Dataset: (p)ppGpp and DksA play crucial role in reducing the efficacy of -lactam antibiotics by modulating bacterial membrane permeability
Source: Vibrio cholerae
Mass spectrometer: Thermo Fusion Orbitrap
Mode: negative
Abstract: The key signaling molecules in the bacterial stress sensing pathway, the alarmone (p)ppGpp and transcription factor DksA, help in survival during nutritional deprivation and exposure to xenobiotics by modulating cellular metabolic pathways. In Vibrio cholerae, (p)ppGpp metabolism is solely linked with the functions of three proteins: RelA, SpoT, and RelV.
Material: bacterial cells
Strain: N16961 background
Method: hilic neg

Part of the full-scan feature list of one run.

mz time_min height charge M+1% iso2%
498.6489 20.93 5.9e3 - - -
90.9357 20.95 2.1e4 - - -
304.7781 20.95 1.5e4 - - -
348.7680 20.95 1.1e4 - - -
520.6778 20.95 6.5e3 - - -
246.8142 20.98 4.1e4 - - -
330.8147 20.98 1.3e4 - - -
336.7782 20.98 1.0e4 - - -
322.8015 20.98 8.1e3 - - -
386.7814 20.98 6.9e3 - - -
576.6581 20.98 6.0e3 - - -
92.9278 21.01 4.9e4 - - -
434.7552 21.01 6.2e3 - - -
142.0508 21.01 5.7e3 - - -
136.0402 21.01 4.8e3 - - -
376.6841 21.01 4.7e3 - - -
436.7526 21.04 8.9e3 - - -
690.5248 21.04 6.1e3 - - -
200.1737 21.04 5.8e3 - - -
154.0369 21.04 5.6e3 - - -
324.7991 21.04 5.1e3 - - -
458.6591 21.04 4.7e3 - - -
320.7469 21.07 2.7e4 - - -
320.8043 21.07 7.7e3 - - -
534.5891 21.07 5.2e3 - - -
92.9327 21.10 6.3e3 - - -
123.0562 21.10 5.1e3 - - -
420.7213 21.13 1.8e4 - - -
304.7729 21.13 1.2e4 - - -
422.7187 21.13 9.6e3 - - -
516.7011 21.13 8.2e3 - - -
492.6566 21.13 7.3e3 - - -
169.8766 21.13 6.5e3 - - -
592.6309 21.13 6.2e3 - - -
550.6194 21.13 6.0e3 - - -
594.6106 21.13 6.0e3 - - -
326.7391 21.13 4.9e3 - - -
248.8114 21.16 3.3e4 - - -
380.7026 21.16 1.1e4 - - -
100.9645 21.16 5.8e3 - - -
